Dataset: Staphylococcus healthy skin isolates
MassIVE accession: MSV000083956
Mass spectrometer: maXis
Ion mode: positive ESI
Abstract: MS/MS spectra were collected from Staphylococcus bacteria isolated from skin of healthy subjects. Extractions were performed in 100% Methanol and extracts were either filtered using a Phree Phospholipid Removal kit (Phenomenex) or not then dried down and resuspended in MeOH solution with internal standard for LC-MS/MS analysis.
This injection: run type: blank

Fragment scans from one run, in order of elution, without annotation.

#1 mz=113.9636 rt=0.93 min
90.946 46
113.966 100

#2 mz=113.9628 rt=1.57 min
113.022 82
113.045 13
113.075 13
113.962 34
114.092 100

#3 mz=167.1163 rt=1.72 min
84.959 9
125.991 26
141.987 15
143.991 14
150.053 12
162.010 33
167.117 100

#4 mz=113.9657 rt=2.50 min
81.008 100
81.841 64
81.926 68

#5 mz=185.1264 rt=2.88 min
95.086 100
107.056 68
112.116 65
117.961 62
140.110 87
162.999 48
169.065 37
179.996 68
181.940 72

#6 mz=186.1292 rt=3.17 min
76.091 28
86.098 64
87.099 61
111.033 94
127.097 100
128.951 57
129.142 26
140.113 20
157.124 75
161.958 58
163.113 93
163.942 51
167.118 65
168.007 61
186.126 81

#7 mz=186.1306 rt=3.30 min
86.104 49
99.018 16
114.085 39
114.959 53
144.980 39
145.107 72
149.136 9
158.850 16
159.922 33
163.117 97
179.982 47
181.063 32
181.123 78
186.128 100

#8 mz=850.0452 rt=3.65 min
173.994 7
185.947 6
189.945 6
238.853 6
256.965 11
258.962 8
270.023 6
297.904 6
297.932 6
299.931 13
319.937 10
320.903 6
409.907 5
410.985 8
431.938 6
431.965 5
442.978 6
470.939 7
471.910 6
471.946 5
480.002 8
523.946 6
563.969 11
586.933 6
628.009 6
656.002 7
675.976 15
676.039 7
676.989 16
789.016 6
807.745 10
807.904 24
808.002 100
809.007 14
810.008 7
813.925 6

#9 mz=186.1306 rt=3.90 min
127.110 18
131.974 10
140.112 13
143.996 12
155.134 19
163.115 67
164.104 17
169.107 18
181.130 63
182.133 12
186.129 100

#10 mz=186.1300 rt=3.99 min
89.045 11
124.118 13
126.056 3
127.095 12
145.087 6
145.105 12
158.017 7
163.116 88
164.117 5
167.105 7
168.148 7
169.069 4
180.021 7
181.118 13
182.139 8
186.128 100

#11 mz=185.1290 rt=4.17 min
86.100 15
109.103 18
115.859 5
145.104 15
161.973 11
166.087 16
185.131 100

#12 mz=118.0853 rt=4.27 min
118.059 23
118.086 100
118.157 5
118.530 3

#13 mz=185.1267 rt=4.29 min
143.094 22
157.934 6
163.108 18
180.026 18
185.129 100

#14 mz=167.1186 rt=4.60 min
84.965 29
120.973 28
149.089 16
162.002 10
167.118 100

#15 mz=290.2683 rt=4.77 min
115.071 6
199.198 7
223.119 12
223.148 21
233.123 21
233.990 10
235.016 12
243.031 21
243.246 11
245.256 9
246.065 13
290.271 100

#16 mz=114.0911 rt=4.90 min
113.053 8
113.965 14
114.053 13
114.091 100

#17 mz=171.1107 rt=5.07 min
116.974 98
128.053 100
149.845 40

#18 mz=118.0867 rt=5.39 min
104.116 11
118.086 100

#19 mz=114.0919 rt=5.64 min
112.964 16
113.963 25
114.052 18
114.093 100

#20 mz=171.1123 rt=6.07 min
100.966 6
124.950 6
171.109 100

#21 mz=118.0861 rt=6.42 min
118.038 8
118.086 100

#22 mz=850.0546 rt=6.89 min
169.024 8
215.942 7
247.931 16
267.956 10
272.921 7
287.996 13
298.784 6
299.933 10
320.943 7
323.103 8
348.839 7
359.899 6
361.955 10
368.977 11
415.255 7
432.408 6
432.921 6
451.918 7
469.945 7
523.970 10
526.986 6
534.264 6
543.974 11
563.929 9
563.965 10
583.963 6
675.992 9
676.987 11
693.978 7
697.016 7
757.047 7
807.820 6
808.006 100
809.027 31
810.014 6
850.050 34

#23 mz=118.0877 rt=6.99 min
83.957 4
118.087 100

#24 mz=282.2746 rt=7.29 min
90.088 17
95.088 68
97.110 55
114.095 52
128.106 52
142.118 63
166.977 39
171.904 17
247.230 49
265.256 100
268.008 41
268.274 15

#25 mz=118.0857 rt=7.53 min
112.955 16
118.084 100

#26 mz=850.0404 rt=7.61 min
226.991 12
227.898 10
227.920 8
234.972 13
246.907 9
254.954 9
299.932 9
317.948 9
325.096 17
411.880 10
411.910 6
418.823 7
432.968 9
451.297 12
451.963 5
474.934 9
484.221 13
523.926 9
537.532 7
549.077 7
550.496 11
551.379 10
551.520 9
563.991 10
637.203 9
655.924 6
655.981 9
675.966 10
676.012 8
676.978 9
789.966 7
807.995 100
808.963 9
809.012 7
811.397 9
850.043 63

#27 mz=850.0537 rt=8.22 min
210.920 7
234.961 10
243.945 16
246.922 13
251.887 11
261.969 12
297.937 12
319.932 13
328.974 12
337.946 9
339.909 8
366.984 10
369.953 11
409.961 10
431.928 8
431.949 8
449.962 8
451.954 11
502.669 10
543.958 21
551.479 9
563.970 11
581.448 7
635.962 9
636.984 8
637.074 10
655.961 20
675.856 10
675.970 28
676.978 10
694.013 9
696.021 12
808.009 100
808.966 40
814.153 10
850.051 49

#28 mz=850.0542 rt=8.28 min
206.989 10
225.932 8
245.154 6
245.923 8
248.906 6
262.845 10
267.003 8
283.105 5
299.269 10
300.958 12
309.019 6
341.909 7
349.961 11
373.171 9
409.839 11
411.931 11
451.956 7
460.021 7
488.123 8
497.683 5
543.981 7
551.479 5
563.922 8
563.968 13
584.947 7
593.570 6
635.932 5
655.974 7
675.949 9
675.991 13
765.981 6
807.876 10
807.922 11
808.005 100
808.992 15
810.003 9

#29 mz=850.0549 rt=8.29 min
164.052 10
233.182 8
246.978 7
247.000 10
262.163 9
263.237 9
293.031 8
304.929 12
319.933 10
338.924 9
391.935 9
429.004 9
445.698 6
451.961 7
454.914 11
460.997 6
503.956 6
509.662 6
523.944 9
543.969 9
551.462 6
569.693 8
593.535 6
593.905 13
627.979 8
635.988 11
675.881 7
675.978 14
676.968 9
788.007 8
807.661 6
807.853 8
808.001 100
808.921 8
809.008 15
850.056 92

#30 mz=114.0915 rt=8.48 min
96.073 100
107.704 55

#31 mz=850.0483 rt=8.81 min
173.998 12
227.958 8
244.998 8
245.116 8
246.904 7
246.994 7
247.042 10
247.939 6
248.918 9
268.875 8
277.935 6
281.150 7
298.981 7
319.931 8
355.045 8
357.945 7
371.098 12
431.920 6
458.755 10
458.951 6
469.952 13
503.413 11
543.970 12
551.515 7
563.967 8
583.957 6
593.472 6
594.542 8
675.975 18
677.015 6
679.964 6
807.884 22
807.992 100
808.952 8
809.000 29
850.049 39

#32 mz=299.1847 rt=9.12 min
162.134 100
201.877 32
207.928 19
226.151 81
227.060 32
281.033 32
289.987 32
297.153 82
297.203 91

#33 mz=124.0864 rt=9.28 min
81.695 7
88.308 2
121.795 2
124.087 100

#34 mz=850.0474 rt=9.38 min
153.991 8
173.997 8
227.927 8
248.912 19
251.728 8
253.289 6
286.016 6
297.934 8
320.916 6
332.969 8
342.928 12
347.227 6
357.963 12
359.016 7
359.945 7
369.002 10
372.105 9
403.966 7
431.053 11
451.941 9
471.980 6
475.944 11
503.947 8
526.135 6
561.976 14
563.894 7
607.625 7
624.219 9
655.960 8
675.968 20
695.990 10
807.866 9
807.999 100
808.985 27
809.027 14
850.054 35

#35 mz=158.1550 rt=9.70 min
158.054 16
158.127 24
158.154 100

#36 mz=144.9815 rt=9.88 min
105.949 6
121.966 71
122.962 11
122.972 10
131.915 11
144.979 100

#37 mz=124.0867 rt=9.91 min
87.840 2
124.086 100
